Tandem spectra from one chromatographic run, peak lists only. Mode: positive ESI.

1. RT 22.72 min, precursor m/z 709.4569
Dominant, 50-100% | 303.231
Minor, 5-20% | 161.132, 267.211, 285.219, 304.235, 305.244
Trace, 0-5% | 81.069, 137.095, 179.143, 286.226

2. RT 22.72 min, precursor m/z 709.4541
Dominant, 50-100% | 303.230
Major, 20-50% | 304.233
Minor, 5-20% | 267.209, 285.217, 305.248
Trace, 0-5% | 137.094, 161.133, 179.143, 227.177, 287.233

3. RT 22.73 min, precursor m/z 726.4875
Dominant, 50-100% | 303.230
Minor, 5-20% | 267.209, 285.218, 304.234
Trace, 0-5% | 81.068, 135.116, 257.223, 259.205, 305.235, 407.242

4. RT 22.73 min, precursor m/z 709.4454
Dominant, 50-100% | 303.230
Major, 20-50% | 285.220, 304.233
Minor, 5-20% | 267.208, 305.243
Trace, 0-5% | 109.064, 109.101, 135.117, 179.144, 286.224

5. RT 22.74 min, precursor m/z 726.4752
Dominant, 50-100% | 303.229
Major, 20-50% | 304.234
Minor, 5-20% | 267.209, 285.219
Trace, 0-5% | 81.069, 161.130, 257.225, 286.224, 305.236, 407.237

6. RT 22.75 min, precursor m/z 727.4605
Dominant, 50-100% | 303.230
Major, 20-50% | 304.233
Minor, 5-20% | 267.209, 285.219
Trace, 0-5% | 135.116, 227.174, 257.221, 286.228, 305.248, 407.239

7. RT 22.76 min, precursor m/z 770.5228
Dominant, 50-100% | 303.234
Major, 20-50% | 287.236, 304.236, 347.262
Minor, 5-20% | 267.205, 285.222, 287.280, 313.276, 348.258, 450.256

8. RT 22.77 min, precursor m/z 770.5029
Dominant, 50-100% | 303.230
Major, 20-50% | 285.224, 287.233, 304.233, 347.255
Minor, 5-20% | 135.116, 269.229, 305.235, 313.260, 450.247

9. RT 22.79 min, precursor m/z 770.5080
Dominant, 50-100% | 303.230
Major, 20-50% | 287.235, 304.235, 347.251
Minor, 5-20% | 168.122, 267.195, 269.236, 313.275, 337.274, 348.272

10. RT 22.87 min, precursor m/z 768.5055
Dominant, 50-100% | 303.232
Minor, 5-20% | 109.105, 151.152, 267.210, 285.219, 304.235, 431.255, 449.256
Trace, 0-5% | 305.278, 547.426

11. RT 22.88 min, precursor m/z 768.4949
Dominant, 50-100% | 303.231
Major, 20-50% | 304.231
Minor, 5-20% | 107.088, 133.128, 259.214, 267.203, 285.222, 286.212, 327.220, 449.257

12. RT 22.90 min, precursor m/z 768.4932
Dominant, 50-100% | 303.229
Major, 20-50% | 304.232
Minor, 5-20% | 81.070, 227.173, 259.199, 267.218, 285.217, 449.251
Trace, 0-5% | 135.110, 228.181

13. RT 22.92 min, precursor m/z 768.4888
Dominant, 50-100% | 303.231
Major, 20-50% | 304.233
Minor, 5-20% | 81.068, 161.134, 228.232, 241.194, 267.208, 285.221, 327.236, 449.254

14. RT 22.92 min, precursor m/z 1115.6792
Dominant, 50-100% | 303.229
Minor, 5-20% | 285.215, 304.230, 710.491, 813.491, 814.476, 814.601
Trace, 0-5% | 286.235, 795.550, 813.384

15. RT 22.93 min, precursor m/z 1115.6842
Dominant, 50-100% | 303.231
Major, 20-50% | 304.230
Minor, 5-20% | 228.206, 285.220, 407.243, 728.177, 795.437, 813.466, 814.482

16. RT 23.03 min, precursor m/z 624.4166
Dominant, 50-100% | 303.232
Minor, 5-20% | 81.068, 109.063, 109.098, 149.127, 211.147, 267.204, 285.219, 286.218, 304.232

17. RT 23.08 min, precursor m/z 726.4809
Dominant, 50-100% | 303.230
Major, 20-50% | 304.235
Minor, 5-20% | 133.097, 267.208, 275.248, 285.218, 287.272, 301.209, 305.226, 407.219

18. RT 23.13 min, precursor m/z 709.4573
Dominant, 50-100% | 303.233
Major, 20-50% | 271.240
Minor, 5-20% | 109.104, 133.100, 135.115, 149.127, 161.129, 285.225, 301.207, 304.232

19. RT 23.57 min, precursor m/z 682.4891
Dominant, 50-100% | 303.229
Major, 20-50% | 285.218, 304.234, 345.241, 363.256
Minor, 5-20% | 227.182, 267.210, 346.238, 647.470, 648.438

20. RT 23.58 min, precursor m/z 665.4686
Dominant, 50-100% | 303.232, 345.239
Major, 20-50% | 285.221, 346.249
Minor, 5-20% | 161.131, 267.206, 287.236, 304.240, 363.251, 647.453

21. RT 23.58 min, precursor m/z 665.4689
Dominant, 50-100% | 285.219, 303.230, 345.240
Major, 20-50% | 304.233
Minor, 5-20% | 259.203, 267.210, 286.232, 346.240, 363.245, 647.486

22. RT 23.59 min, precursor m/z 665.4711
Dominant, 50-100% | 303.232, 345.243
Major, 20-50% | 285.219, 304.233
Minor, 5-20% | 171.125, 267.207, 327.228, 346.252, 363.246, 647.474

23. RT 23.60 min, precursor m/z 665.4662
Dominant, 50-100% | 303.229, 345.242
Major, 20-50% | 285.219, 304.235
Minor, 5-20% | 81.070, 267.207, 346.242, 363.244, 647.461, 648.458

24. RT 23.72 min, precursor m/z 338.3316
Dominant, 50-100% | 69.070, 83.084, 97.099
Major, 20-50% | 71.085, 81.068, 95.085, 100.074, 111.080, 111.117, 114.089

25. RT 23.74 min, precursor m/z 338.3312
Dominant, 50-100% | 69.070, 83.084, 97.103
Major, 20-50% | 93.069, 95.084, 100.076, 111.078, 111.115, 121.102, 135.116

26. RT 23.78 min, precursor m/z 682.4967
Dominant, 50-100% | 303.231
Major, 20-50% | 304.233
Minor, 5-20% | 81.070, 208.178, 258.236, 267.218, 267.269, 285.218, 649.514, 666.448

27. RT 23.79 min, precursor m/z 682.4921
Dominant, 50-100% | 303.231
Major, 20-50% | 304.231
Minor, 5-20% | 165.083, 267.211, 275.237, 285.216, 286.214, 363.246, 647.460, 665.521

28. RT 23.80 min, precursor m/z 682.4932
Dominant, 50-100% | 303.231
Major, 20-50% | 304.232
Minor, 5-20% | 259.198, 267.207, 285.217, 304.292, 305.236, 647.447, 648.470
Trace, 0-5% | 286.239

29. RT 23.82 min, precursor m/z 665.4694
Dominant, 50-100% | 303.231
Major, 20-50% | 304.235
Minor, 5-20% | 71.044, 109.104, 121.099, 227.184, 241.198, 259.197, 267.209, 285.221

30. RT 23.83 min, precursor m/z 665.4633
Dominant, 50-100% | 303.229
Major, 20-50% | 285.218, 304.230
Minor, 5-20% | 135.115, 137.095, 161.127, 185.128, 257.223, 267.205, 286.215

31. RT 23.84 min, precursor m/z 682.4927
Dominant, 50-100% | 303.230
Minor, 5-20% | 267.210, 285.221, 304.236, 647.468
Trace, 0-5% | 161.132, 286.227, 327.226, 363.250, 665.474

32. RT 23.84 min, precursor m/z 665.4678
Dominant, 50-100% | 303.231
Major, 20-50% | 304.232
Minor, 5-20% | 81.071, 161.127, 163.146, 201.158, 267.212, 275.229, 285.221, 286.216

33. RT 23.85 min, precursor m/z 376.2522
Dominant, 50-100% | 292.202, 302.186
Major, 20-50% | 109.104, 210.127, 276.177, 293.188, 303.182

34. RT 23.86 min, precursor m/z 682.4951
Dominant, 50-100% | 303.232
Major, 20-50% | 304.232
Minor, 5-20% | 109.101, 267.211, 285.223, 647.454, 647.514
Trace, 0-5% | 95.084, 345.244, 665.482

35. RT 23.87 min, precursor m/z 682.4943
Dominant, 50-100% | 303.230
Major, 20-50% | 304.232
Minor, 5-20% | 267.211, 285.219, 647.463
Trace, 0-5% | 95.084, 305.235, 345.232, 648.490, 665.511

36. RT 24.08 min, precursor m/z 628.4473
Dominant, 50-100% | 205.193, 303.230
Major, 20-50% | 109.101, 121.099, 149.130, 285.220, 304.238
Minor, 5-20% | 81.071, 95.086, 135.115

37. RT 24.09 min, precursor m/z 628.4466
Dominant, 50-100% | 121.100, 205.194, 303.230
Major, 20-50% | 81.068, 135.115, 149.129, 285.219, 304.231
Minor, 5-20% | 95.085, 267.230

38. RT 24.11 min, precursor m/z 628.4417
Dominant, 50-100% | 303.230
Major, 20-50% | 81.068, 121.100, 149.131, 205.195, 285.220, 304.238
Minor, 5-20% | 95.086, 109.101, 267.202

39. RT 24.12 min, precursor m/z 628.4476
Dominant, 50-100% | 303.231
Major, 20-50% | 121.101, 149.131, 205.194
Minor, 5-20% | 81.070, 109.100, 135.116, 285.221, 304.235, 304.288

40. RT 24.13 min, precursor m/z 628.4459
Dominant, 50-100% | 303.230
Major, 20-50% | 81.069, 95.084, 109.103, 121.101, 205.196, 304.237
Minor, 5-20% | 149.132, 285.224, 407.247

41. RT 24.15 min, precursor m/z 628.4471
Dominant, 50-100% | 303.229
Major, 20-50% | 81.068, 109.099, 121.102, 205.193, 285.221, 304.236
Minor, 5-20% | 95.087, 107.083, 149.131

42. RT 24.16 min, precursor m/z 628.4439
Dominant, 50-100% | 303.229
Major, 20-50% | 81.071, 121.099, 205.192
Minor, 5-20% | 95.085, 109.101, 135.117, 149.130, 285.221, 304.235

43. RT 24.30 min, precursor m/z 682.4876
Dominant, 50-100% | 303.229
Major, 20-50% | 304.235
Minor, 5-20% | 137.090, 227.186, 241.195, 257.228, 259.210, 267.212, 285.223, 647.458

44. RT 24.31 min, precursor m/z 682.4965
Dominant, 50-100% | 303.230
Minor, 5-20% | 109.148, 189.188, 267.198, 285.216, 304.234, 648.462, 666.487
Trace, 0-5% | 177.153, 227.173

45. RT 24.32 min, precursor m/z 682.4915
Dominant, 50-100% | 303.228
Minor, 5-20% | 163.140, 267.207, 285.226, 285.277, 303.172, 304.235, 304.300, 630.423, 647.413

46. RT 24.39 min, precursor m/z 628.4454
Dominant, 50-100% | 303.228
Major, 20-50% | 121.102
Minor, 5-20% | 81.072, 149.133, 205.193, 206.195, 285.226, 304.234, 305.315, 407.258

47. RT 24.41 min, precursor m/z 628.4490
Dominant, 50-100% | 303.229
Major, 20-50% | 121.098, 205.194, 285.218
Minor, 5-20% | 81.070, 135.115, 149.132, 161.134, 304.232, 407.235

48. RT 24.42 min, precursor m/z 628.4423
Dominant, 50-100% | 303.232
Minor, 5-20% | 81.075, 121.101, 122.101, 205.193, 241.198, 267.209, 285.224, 304.234, 407.237

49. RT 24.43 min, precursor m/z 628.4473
Dominant, 50-100% | 303.230
Major, 20-50% | 121.099, 285.219, 304.237, 407.234
Minor, 5-20% | 81.069, 149.133, 205.195, 267.246, 408.246

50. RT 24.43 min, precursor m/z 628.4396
Dominant, 50-100% | 303.233
Major, 20-50% | 121.099, 285.222, 304.243, 407.237
Minor, 5-20% | 95.083, 149.130, 205.192, 267.209, 286.219

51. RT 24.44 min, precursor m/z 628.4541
Dominant, 50-100% | 303.230
Major, 20-50% | 121.099, 205.191
Minor, 5-20% | 81.067, 95.086, 109.101, 135.115, 285.223, 304.244, 407.246

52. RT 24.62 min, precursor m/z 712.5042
Dominant, 50-100% | 303.231
Major, 20-50% | 304.236
Minor, 5-20% | 123.117, 135.115, 219.175, 227.192, 267.207, 285.222, 289.251, 393.284

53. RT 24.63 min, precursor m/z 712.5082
Dominant, 50-100% | 303.230
Major, 20-50% | 304.233
Minor, 5-20% | 227.176, 241.187, 267.207, 285.223, 286.229, 305.246, 393.266, 394.253

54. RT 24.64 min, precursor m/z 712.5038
Dominant, 50-100% | 303.230
Major, 20-50% | 304.240
Minor, 5-20% | 285.219, 289.252, 393.254
Trace, 0-5% | 161.130, 241.187, 267.215, 429.362, 695.443

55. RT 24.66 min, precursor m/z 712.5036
Dominant, 50-100% | 303.232
Major, 20-50% | 304.235
Minor, 5-20% | 267.211, 285.218, 289.253
Trace, 0-5% | 137.098, 149.131, 227.176, 305.241, 393.268

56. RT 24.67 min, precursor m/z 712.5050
Dominant, 50-100% | 303.230
Major, 20-50% | 285.218, 304.234
Minor, 5-20% | 133.106, 271.241, 275.244, 285.262, 289.248, 305.227, 393.258

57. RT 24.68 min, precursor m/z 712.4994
Dominant, 50-100% | 303.231
Minor, 5-20% | 135.113, 137.091, 173.131, 227.178, 267.210, 285.219, 289.246, 304.236, 393.264

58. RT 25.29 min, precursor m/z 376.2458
Dominant, 50-100% | 292.206, 293.192, 302.174, 302.215
Major, 20-50% | 209.124, 218.134, 358.250

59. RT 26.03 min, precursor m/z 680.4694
Dominant, 50-100% | 663.452
Major, 20-50% | 607.383, 664.450
Minor, 5-20% | 173.132, 495.256, 551.313, 608.389, 664.545, 665.434, 665.534

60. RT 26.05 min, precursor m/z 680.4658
Dominant, 50-100% | 663.448, 664.446
Major, 20-50% | 607.393
Minor, 5-20% | 161.129, 551.307, 552.327, 608.386, 609.384, 664.682, 665.475

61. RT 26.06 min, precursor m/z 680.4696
Dominant, 50-100% | 663.451, 664.447
Major, 20-50% | 607.393
Minor, 5-20% | 551.331, 551.403, 608.398, 665.441
Trace, 0-5% | 620.651, 642.418, 666.499

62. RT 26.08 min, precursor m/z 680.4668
Dominant, 50-100% | 663.452
Major, 20-50% | 607.387, 664.450
Minor, 5-20% | 495.255, 608.388, 665.454, 665.508
Trace, 0-5% | 551.306, 552.324, 663.702

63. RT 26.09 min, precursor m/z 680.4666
Dominant, 50-100% | 663.443, 664.451
Major, 20-50% | 607.381, 608.384
Minor, 5-20% | 551.324, 663.672, 665.465
Trace, 0-5% | 289.891, 552.331, 552.389

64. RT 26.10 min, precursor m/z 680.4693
Dominant, 50-100% | 663.452, 664.456
Major, 20-50% | 607.387
Minor, 5-20% | 551.318, 551.366, 552.324, 608.384, 609.401, 664.592, 665.452

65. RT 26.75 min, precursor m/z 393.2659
Dominant, 50-100% | 376.258
Major, 20-50% | 377.262
Trace, 0-5% | 292.209, 293.186, 302.187, 376.102

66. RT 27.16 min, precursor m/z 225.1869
Dominant, 50-100% | 95.060, 207.183
Minor, 5-20% | 69.066, 82.054, 96.070, 109.076, 110.086, 116.964, 121.079, 208.190

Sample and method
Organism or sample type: Eremophila platycalyx
Mass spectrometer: micrOTOF-Q II
Material: leaf extract
Setting: eremean
Phylogenetic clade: h11
Data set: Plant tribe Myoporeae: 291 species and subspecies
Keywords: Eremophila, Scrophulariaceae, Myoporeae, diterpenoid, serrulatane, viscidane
